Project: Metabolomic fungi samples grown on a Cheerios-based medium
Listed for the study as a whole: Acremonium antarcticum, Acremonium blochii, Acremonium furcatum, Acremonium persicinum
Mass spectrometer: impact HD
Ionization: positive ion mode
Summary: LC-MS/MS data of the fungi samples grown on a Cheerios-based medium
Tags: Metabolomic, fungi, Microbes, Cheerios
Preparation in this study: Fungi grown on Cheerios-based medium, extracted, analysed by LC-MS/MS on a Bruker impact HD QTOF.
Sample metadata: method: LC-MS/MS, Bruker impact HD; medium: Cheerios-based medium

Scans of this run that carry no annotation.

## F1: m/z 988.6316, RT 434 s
# Peak m/z,norm. int.
123.042,1
137.058,1
209.080,1
237.113,1
357.152,1
397.188,1
401.185,1
614.448,1
615.439,1
932.568,1
986.527,1
986.616,8
988.632,100

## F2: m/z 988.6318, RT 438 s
# Peak m/z,norm. int.
932.570,2
986.617,37
988.631,100

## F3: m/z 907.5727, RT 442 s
# Peak m/z,norm. int.
123.042,2
137.061,1
181.085,1
195.100,1
197.079,1
209.078,1
211.098,1
267.121,1
349.127,2
367.139,1
473.236,1
851.517,2
852.517,1
903.598,1
904.596,1
905.559,35
907.574,100

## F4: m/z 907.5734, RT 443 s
# Peak m/z,norm. int.
137.060,1
193.083,1
195.101,1
197.079,1
209.077,2
237.110,1
255.121,1
271.115,1
303.125,1
385.181,1
471.220,1
845.542,1
851.511,3
852.515,1
903.605,1
904.595,1
905.558,18
907.573,100

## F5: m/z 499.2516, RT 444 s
# Peak m/z,norm. int.
121.063,45
123.041,100
137.058,25
177.092,27
179.066,32
181.086,43
183.064,34
195.101,37
197.080,24
209.079,29
223.095,34
235.131,34
237.113,36
251.128,34
253.105,50
255.120,50
295.151,43
309.130,26

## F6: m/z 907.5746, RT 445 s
# Peak m/z,norm. int.
123.043,2
137.059,1
181.086,1
193.088,1
197.078,1
209.079,2
237.106,1
255.124,1
269.142,1
297.127,1
311.148,1
777.439,1
851.516,2
852.521,1
903.604,1
904.589,1
905.556,6
907.574,100

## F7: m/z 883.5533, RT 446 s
# Peak m/z,norm. int.
123.042,2
137.057,1
179.110,1
193.086,1
195.101,1
197.080,1
209.077,1
237.111,1
251.125,1
253.104,1
267.121,1
295.153,1
309.169,1
337.161,1
827.490,3
828.497,1
881.537,3
883.553,100

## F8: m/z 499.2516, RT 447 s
# Peak m/z,norm. int.
123.043,100
137.059,33
181.084,77
183.064,31
195.102,63
197.077,47
209.081,45
223.098,32
235.134,36
237.111,54
251.128,34
253.142,31
255.122,68
267.121,40
295.152,41
309.167,30
497.242,34
497.418,46

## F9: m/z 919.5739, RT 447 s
# Peak m/z,norm. int.
863.512,2
864.516,1
919.574,100

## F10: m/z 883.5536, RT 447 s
# Peak m/z,norm. int.
123.044,1
137.058,2
193.083,1
195.102,1
197.081,1
209.082,1
237.110,1
239.128,1
253.106,2
255.122,3
267.124,1
269.139,1
329.163,1
459.226,1
827.494,2
828.489,1
881.534,3
883.553,100

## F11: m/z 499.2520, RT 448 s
# Peak m/z,norm. int.
121.062,34
123.043,87
137.058,48
179.068,45
181.084,72
193.085,41
195.101,47
197.081,36
223.095,49
235.131,38
237.112,40
253.105,32
253.145,27
255.123,59
309.165,23
369.193,29
497.262,23
497.418,100

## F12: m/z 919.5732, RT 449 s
# Peak m/z,norm. int.
863.513,2
864.513,1
916.609,2
917.613,1
919.573,100

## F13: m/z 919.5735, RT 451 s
# Peak m/z,norm. int.
279.157,1
789.435,1
863.510,3
864.512,1
916.607,2
917.613,1
919.573,100

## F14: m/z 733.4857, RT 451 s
# Peak m/z,norm. int.
123.043,5
181.086,4
207.101,3
235.095,3
239.093,3
251.092,5
255.122,5
261.076,4
279.089,16
297.098,10
329.155,3
561.342,8
621.359,3
673.463,12
674.470,5
730.523,10
731.525,6
733.486,100

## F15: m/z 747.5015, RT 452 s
# Peak m/z,norm. int.
123.042,3
181.083,2
195.099,2
197.079,2
209.079,2
255.122,4
311.149,1
329.158,2
385.182,3
387.203,2
636.407,1
688.513,6
689.518,3
691.435,3
692.440,1
745.486,14
745.570,2
747.501,100

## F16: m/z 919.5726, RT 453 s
# Peak m/z,norm. int.
123.043,1
137.061,1
179.104,1
195.102,1
197.081,1
237.111,1
255.119,1
279.160,1
321.132,1
378.196,1
471.223,1
856.585,1
863.514,2
864.510,2
915.619,1
916.611,8
917.616,5
919.574,100

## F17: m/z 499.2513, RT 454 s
# Peak m/z,norm. int.
121.063,34
123.043,100
137.059,46
179.069,33
181.084,87
193.087,28
195.099,46
197.080,40
209.080,35
223.094,27
235.134,32
237.113,65
251.125,44
255.121,54
267.123,35
295.153,47
309.167,37
497.268,30

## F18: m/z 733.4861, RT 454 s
# Peak m/z,norm. int.
123.042,12
137.059,11
181.084,16
193.081,11
195.101,11
197.079,10
233.082,14
253.140,9
255.124,11
279.087,32
295.152,9
297.099,31
329.160,11
385.184,9
673.470,14
730.524,24
731.524,18
733.485,100

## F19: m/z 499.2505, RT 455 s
# Peak m/z,norm. int.
123.044,100
137.059,51
163.076,36
179.066,40
179.106,37
181.084,78
183.065,37
195.100,42
197.080,45
209.078,59
223.098,43
237.111,66
251.126,37
255.122,48
267.120,63
269.136,42
295.154,59
325.163,34

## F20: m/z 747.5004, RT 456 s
# Peak m/z,norm. int.
123.043,9
137.058,4
181.084,6
193.086,5
195.100,8
197.080,4
209.078,8
255.122,11
329.157,5
369.185,4
385.188,9
387.196,6
691.437,5
693.450,6
744.537,20
745.482,11
745.550,12
747.502,100

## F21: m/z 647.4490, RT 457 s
# Peak m/z,norm. int.
123.042,4
137.059,3
181.085,3
195.101,4
197.080,3
209.079,3
235.133,3
237.113,3
255.121,4
329.159,6
341.156,4
387.202,3
423.199,3
535.327,18
536.328,5
591.384,3
645.515,3
647.449,100

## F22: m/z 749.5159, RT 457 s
# Peak m/z,norm. int.
123.042,3
137.058,3
205.087,3
209.078,3
223.098,3
233.083,3
251.092,17
255.121,2
269.103,5
385.181,2
575.357,4
635.377,3
687.478,5
688.484,3
693.448,3
746.542,2
747.502,75
749.516,100

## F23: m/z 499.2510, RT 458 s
# Peak m/z,norm. int.
121.065,29
123.042,100
137.058,38
179.068,23
181.085,74
183.063,31
193.084,23
195.099,29
197.081,35
209.081,33
237.111,29
255.119,35
267.121,26
293.172,23
295.153,37
367.175,24
497.241,23
499.255,22

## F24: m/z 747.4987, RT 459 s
# Peak m/z,norm. int.
123.042,3
205.087,8
223.097,5
233.083,3
251.092,35
252.094,4
255.123,4
269.102,8
463.229,3
575.352,6
576.362,3
635.375,6
687.478,9
688.490,5
693.454,4
744.535,13
745.538,7
747.500,100

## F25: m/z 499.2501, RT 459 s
# Peak m/z,norm. int.
121.063,39
123.042,100
137.059,70
179.068,28
181.084,86
183.064,40
195.100,36
197.079,43
209.078,46
223.093,27
235.133,32
237.111,82
253.107,39
255.122,68
267.118,27
295.153,40
309.165,28
497.235,34

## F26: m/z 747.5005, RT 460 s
# Peak m/z,norm. int.
123.043,3
187.076,3
205.085,4
223.095,3
233.083,6
251.092,21
252.098,3
269.103,23
270.107,3
308.149,3
575.353,5
635.381,3
684.516,3
687.480,17
688.483,6
744.537,19
745.542,12
747.500,100

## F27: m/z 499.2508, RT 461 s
# Peak m/z,norm. int.
121.064,34
123.042,68
137.058,60
163.075,25
181.085,76
193.085,37
195.100,69
197.079,26
209.079,43
223.097,51
235.130,35
237.111,100
239.088,25
253.105,25
255.121,60
293.176,25
295.151,49
309.173,26

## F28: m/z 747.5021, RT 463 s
# Peak m/z,norm. int.
123.043,8
137.058,4
197.080,4
205.088,5
223.098,6
233.084,7
237.109,4
251.092,30
269.104,25
329.158,6
387.201,4
575.358,6
684.518,5
687.481,13
688.484,6
744.539,36
745.543,34
747.502,100

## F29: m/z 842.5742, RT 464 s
# Peak m/z,norm. int.
123.043,3
195.101,2
254.154,2
255.120,2
282.149,2
300.157,4
318.170,4
328.156,2
346.165,12
347.169,4
364.179,5
610.404,2
670.432,4
730.450,3
782.553,10
783.554,6
784.560,2
842.575,100

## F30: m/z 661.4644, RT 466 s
# Peak m/z,norm. int.
123.043,4
179.071,3
197.079,3
207.067,4
225.077,20
226.081,3
329.159,2
377.194,4
437.215,2
489.318,6
546.376,2
549.341,16
550.343,4
601.443,11
602.447,4
658.503,12
659.504,8
661.465,100

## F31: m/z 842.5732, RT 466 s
# Peak m/z,norm. int.
123.044,6
181.084,3
195.099,3
209.080,3
237.110,3
255.122,2
300.162,4
318.174,3
346.168,11
347.172,3
364.177,3
670.424,3
730.456,2
761.608,2
782.554,10
783.571,9
784.581,5
842.575,100

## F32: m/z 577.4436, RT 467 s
# Peak m/z,norm. int.
123.042,4
137.058,4
179.106,2
193.086,3
195.099,2
197.079,4
209.080,4
235.134,2
251.127,2
253.105,2
255.122,4
283.116,2
293.137,3
295.189,10
296.194,3
575.302,2
575.413,23
577.444,100

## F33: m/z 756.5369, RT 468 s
# Peak m/z,norm. int.
123.043,2
137.058,2
181.085,4
195.101,3
209.081,2
256.136,3
274.147,3
292.155,3
302.140,4
320.149,21
321.154,5
472.266,3
584.390,8
585.395,3
644.413,5
696.516,12
697.518,3
756.537,100

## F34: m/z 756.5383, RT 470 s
# Peak m/z,norm. int.
123.042,4
137.058,3
181.084,2
197.080,3
237.111,2
255.121,2
256.137,3
274.144,3
302.139,4
320.150,19
321.155,4
472.265,2
584.394,6
644.411,7
645.419,2
696.516,12
697.520,4
756.540,100

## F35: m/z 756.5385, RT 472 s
# Peak m/z,norm. int.
123.043,6
137.057,9
179.070,4
181.085,6
197.077,5
209.080,6
237.113,4
251.126,5
253.106,6
255.121,5
292.155,4
320.150,8
385.188,4
584.397,5
644.414,9
696.520,12
697.522,5
756.539,100

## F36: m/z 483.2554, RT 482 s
# Peak m/z,norm. int.
121.064,43
122.097,48
123.043,92
137.059,63
181.085,100
183.065,43
193.086,44
195.100,49
197.079,53
209.080,67
223.097,64
235.130,37
237.111,77
255.121,50
267.121,45
277.143,42
295.152,60
483.259,63

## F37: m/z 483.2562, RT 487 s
# Peak m/z,norm. int.
123.043,100
137.057,41
163.074,36
165.055,28
179.068,35
179.107,29
181.085,41
191.070,29
193.085,33
195.100,31
209.082,45
223.096,44
237.111,60
251.129,40
255.122,36
277.145,28
295.155,35
351.179,27

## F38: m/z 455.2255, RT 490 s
# Peak m/z,norm. int.
121.064,43
123.042,100
137.058,77
179.070,32
179.103,29
181.083,32
183.063,40
193.083,70
197.080,38
209.078,97
211.096,30
223.093,37
235.137,28
237.110,37
253.148,27
267.121,53
325.163,33
455.223,54

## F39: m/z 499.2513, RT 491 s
# Peak m/z,norm. int.
121.062,35
123.043,100
137.057,41
179.069,37
179.104,29
181.085,68
193.083,36
195.101,48
197.079,57
209.078,29
223.094,39
237.109,42
251.124,31
253.108,36
255.120,54
267.123,31
295.154,54
499.250,31

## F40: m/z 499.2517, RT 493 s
# Peak m/z,norm. int.
121.064,22
123.042,100
137.059,42
179.070,33
179.105,22
181.085,80
195.099,28
197.080,41
209.080,35
221.116,38
223.095,24
235.133,27
237.113,68
251.128,23
253.107,30
255.123,45
295.156,30
497.266,26

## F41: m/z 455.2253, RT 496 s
# Peak m/z,norm. int.
121.063,32
123.043,87
137.059,46
179.105,27
181.085,53
193.087,42
195.101,24
207.101,24
209.080,100
223.094,31
235.134,27
253.142,20
265.144,21
267.122,42
323.153,19
325.168,30
453.214,20
455.223,30

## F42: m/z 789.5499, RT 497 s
# Peak m/z,norm. int.
123.042,6
137.059,7
181.082,6
209.082,5
235.098,4
255.123,5
279.088,14
295.154,5
297.101,5
329.158,4
617.402,6
677.423,6
729.528,11
730.531,9
786.052,8
786.591,13
787.590,8
789.551,100

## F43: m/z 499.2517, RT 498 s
# Peak m/z,norm. int.
121.063,30
123.042,89
137.059,83
163.074,30
179.069,27
181.086,100
195.101,63
209.079,47
223.096,52
235.130,28
237.110,91
239.122,36
251.129,28
255.123,54
267.121,39
295.155,73
325.160,28
497.274,36

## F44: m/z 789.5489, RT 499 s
# Peak m/z,norm. int.
123.042,6
137.060,8
195.098,5
197.081,7
209.081,5
237.113,5
255.121,5
279.086,17
297.096,13
353.159,5
369.191,5
677.426,5
729.529,12
730.539,5
786.052,6
786.578,9
787.594,5
789.551,100

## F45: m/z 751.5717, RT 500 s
# Peak m/z,norm. int.
123.042,5
137.059,2
179.069,2
181.084,2
195.102,3
197.081,2
209.079,3
223.099,1
237.111,2
251.126,1
255.124,2
267.127,2
323.146,1
387.197,2
409.222,1
437.215,1
469.312,2
751.572,100

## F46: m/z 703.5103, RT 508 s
# Peak m/z,norm. int.
123.042,6
181.083,3
195.100,3
197.080,4
209.079,4
223.092,3
255.122,5
295.154,3
327.148,3
329.159,6
341.154,3
369.193,3
385.184,3
387.199,3
479.265,3
591.389,17
592.389,6
703.510,100

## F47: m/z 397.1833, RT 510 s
# Peak m/z,norm. int.
121.064,54
123.042,83
165.051,30
177.089,31
179.106,56
181.085,70
183.065,38
197.079,54
207.100,42
209.078,100
223.095,70
237.111,61
249.107,31
255.122,37
267.120,93
394.349,42
395.201,34
397.181,59

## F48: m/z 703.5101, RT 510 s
# Peak m/z,norm. int.
123.042,12
137.059,7
181.086,7
193.082,5
195.101,8
197.078,6
255.122,11
304.153,6
311.148,5
329.159,11
341.152,7
350.159,5
385.182,7
387.201,5
399.197,5
479.258,5
591.382,18
703.510,100

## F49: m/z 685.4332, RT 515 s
# Peak m/z,norm. int.
123.042,1
137.058,1
181.084,1
183.062,1
195.098,1
197.081,1
209.079,1
223.093,1
237.110,1
253.105,1
255.124,1
313.160,1
329.156,1
369.189,1
381.188,1
385.183,1
399.200,1
685.434,100

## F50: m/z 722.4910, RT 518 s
# Peak m/z,norm. int.
439.204,3
495.267,15
496.269,5
551.328,19
552.333,6
607.391,17
608.395,8
663.453,11
664.456,5
685.435,100
686.438,20

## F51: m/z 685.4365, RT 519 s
# Peak m/z,norm. int.
685.436,100

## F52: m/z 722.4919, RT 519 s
# Peak m/z,norm. int.
495.268,10
496.271,3
551.330,10
552.332,3
607.393,9
608.396,3
663.453,4
685.436,100
686.439,20

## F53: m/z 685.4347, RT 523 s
# Peak m/z,norm. int.
123.042,11
137.059,13
163.075,6
181.085,11
193.083,8
195.100,9
209.081,9
223.097,8
237.112,8
255.121,17
295.152,8
313.162,6
329.156,11
341.156,8
369.188,13
385.187,9
387.197,6
685.435,100

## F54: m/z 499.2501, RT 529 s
# Peak m/z,norm. int.
121.063,37
123.041,100
137.058,37
181.083,67
193.085,31
195.100,43
197.082,37
209.079,38
223.095,24
235.130,22
237.111,66
253.104,34
255.122,41
295.153,32
309.168,26
497.238,33
497.272,24
499.251,23

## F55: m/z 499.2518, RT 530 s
# Peak m/z,norm. int.
121.064,27
123.042,100
137.059,31
163.076,29
179.070,32
181.084,69
195.101,56
197.081,34
209.080,32
223.096,30
235.130,28
237.112,61
251.127,27
253.145,27
255.121,45
295.153,33
309.170,24
369.190,38

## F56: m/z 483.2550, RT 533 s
# Peak m/z,norm. int.
122.098,27
123.043,100
137.058,33
177.090,37
181.083,68
195.101,60
209.079,50
221.117,38
223.095,67
235.126,34
237.109,68
251.125,33
253.106,33
267.125,28
293.136,27
295.153,38
481.280,29
483.259,27

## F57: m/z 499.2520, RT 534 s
# Peak m/z,norm. int.
121.063,35
123.043,100
137.058,45
179.068,46
181.085,87
195.100,48
223.094,39
235.132,40
237.112,43
239.124,37
251.128,31
253.142,34
255.122,52
295.154,40
309.172,39
369.187,31
497.275,33
499.253,43

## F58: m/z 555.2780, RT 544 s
# Peak m/z,norm. int.
121.063,28
123.043,100
137.058,48
164.081,29
181.084,66
195.100,47
197.078,30
209.079,33
237.111,81
251.126,42
253.106,45
293.138,27
295.151,37
311.146,32
313.165,28
552.638,32
553.296,27
555.283,29

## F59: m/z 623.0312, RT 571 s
# Peak m/z,norm. int.
125.992,4
269.937,5
289.944,6
323.144,5
331.950,7
351.965,6
393.974,12
413.977,8
415.975,9
455.988,11
457.982,8
475.995,17
477.991,24
540.007,70
541.006,10
558.017,23
559.016,5
623.032,100

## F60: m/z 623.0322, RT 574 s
# Peak m/z,norm. int.
289.950,4
331.954,10
351.958,4
371.973,4
393.972,17
413.978,14
415.975,11
455.991,14
456.995,4
457.981,5
475.993,27
477.990,34
494.009,5
540.007,77
541.010,7
558.016,26
559.018,5
623.032,100
